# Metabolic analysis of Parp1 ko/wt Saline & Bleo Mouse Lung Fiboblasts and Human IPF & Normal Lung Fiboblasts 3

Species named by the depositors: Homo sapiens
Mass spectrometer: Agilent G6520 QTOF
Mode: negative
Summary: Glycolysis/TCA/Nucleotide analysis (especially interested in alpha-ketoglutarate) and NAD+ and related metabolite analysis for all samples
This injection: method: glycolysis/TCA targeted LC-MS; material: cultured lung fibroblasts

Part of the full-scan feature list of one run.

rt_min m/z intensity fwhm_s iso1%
3.09 819.517 8.8e4 13 49
3.09 821.531 4.9e4 17 41
3.09 843.515 1.6e4 13 47
3.09 839.485 9.9e3 12 49
3.09 674.494 6.3e3 13 -
3.09 713.510 4.2e3 18 -
3.11 817.502 4.6e4 14 50
3.13 673.482 1.2e4 16 -
3.13 266.089 4.1e3 29 -
3.14 815.488 4.0e3 15 -
3.16 685.481 9.4e3 14 41
3.18 243.062 1.5e4 36 -
3.18 659.465 1.4e4 16 45
3.18 687.496 1.1e4 16 -
3.18 464.312 9.7e3 14 -
3.18 326.109 7.4e3 32 -
3.18 675.499 4.7e3 20 42
3.19 661.479 1.2e4 18 38
3.23 279.038 1.1e4 26 14
3.23 633.450 3.8e3 17 39
3.24 588.460 7.2e3 15 38
3.24 602.450 6.4e3 15 37
3.24 526.290 3.6e3 12 37
3.26 480.308 3.6e4 13 26
3.26 524.276 9.3e3 13 29
3.26 462.297 7.0e3 12 -
3.28 436.282 2.5e4 13 27
3.28 574.450 1.3e4 15 39
3.28 618.475 7.1e3 17 40
3.29 500.276 1.1e4 14 -
3.31 478.292 1.1e4 14 -
3.33 421.225 7.8e4 13 23
3.33 604.460 1.8e4 16 35
3.33 479.304 4.2e3 15 -
3.36 465.303 1.6e5 13 30
3.38 793.502 3.0e5 19 47
3.38 795.515 1.4e5 19 41
3.38 797.530 5.4e4 19 42
3.38 590.446 5.8e3 18 38
3.38 463.291 4.1e3 17 -
3.41 452.277 3.0e4 16 25
3.43 769.502 2.2e5 17 44
3.44 767.493 3.8e4 13 48
3.48 773.531 7.0e4 27 -
3.48 771.514 6.5e4 26 -
3.48 293.179 6.9e3 13 19
3.48 759.517 4.6e3 16 -
3.49 747.517 1.1e6 15 44
3.49 745.503 8.2e5 14 45
3.49 743.488 3.3e4 14 -
3.49 744.508 1.6e4 11 -
3.49 761.541 5.9e3 15 -
3.49 735.513 3.9e3 17 -
3.53 721.502 4.7e5 14 43
3.53 719.486 2.9e5 13 41
3.53 733.501 9.4e3 16 54
3.54 717.477 1.1e4 11 48
3.54 707.486 5.0e3 15 46
3.56 693.470 3.8e4 14 41
3.58 339.199 1.6e4 11 23
3.66 325.183 2.8e4 13 20
3.66 265.147 1.2e4 13 15
3.66 367.357 9.4e3 16 30
3.69 768.532 3.7e3 21 -
3.74 365.341 1.1e4 16 26
3.76 311.168 2.8e4 15 20
3.76 242.077 4.1e3 51 -
3.78 339.325 5.8e3 17 28
3.79 171.056 8.8e3 30 15
3.79 388.251 4.4e3 19 -
3.79 363.325 4.1e3 18 -
3.83 337.310 9.2e3 15 29
3.86 297.152 1.0e4 16 19
3.88 357.278 6.3e3 16 30
3.88 359.293 5.9e3 16 -
3.89 311.294 1.4e4 17 22
3.91 335.294 3.8e3 17 31
3.93 355.264 7.1e3 18 33
3.93 134.047 6.9e3 26 -
3.93 248.971 4.6e3 33 -
3.94 333.277 8.6e3 18 25
3.94 362.237 4.5e3 18 -
3.96 310.282 7.5e3 19 -
4.01 331.263 7.4e4 20 23
4.01 309.279 3.4e4 21 -
4.01 217.028 9.3e3 115 -
4.01 365.218 6.5e3 24 30
4.01 89.024 4.7e3 63 -
4.03 297.278 9.0e3 23 -
4.04 327.232 2.9e5 20 23
4.04 215.032 2.5e4 117 -
4.04 363.209 1.1e4 20 28
4.06 329.247 1.4e5 22 23
4.06 721.324 6.6e3 39 47
4.08 308.267 5.9e3 24 -
4.08 507.296 3.9e3 21 -
4.09 463.325 6.3e3 23 38
4.13 307.263 2.7e4 23 -
4.14 295.263 4.3e3 23 32
4.16 339.208 1.3e4 22 -
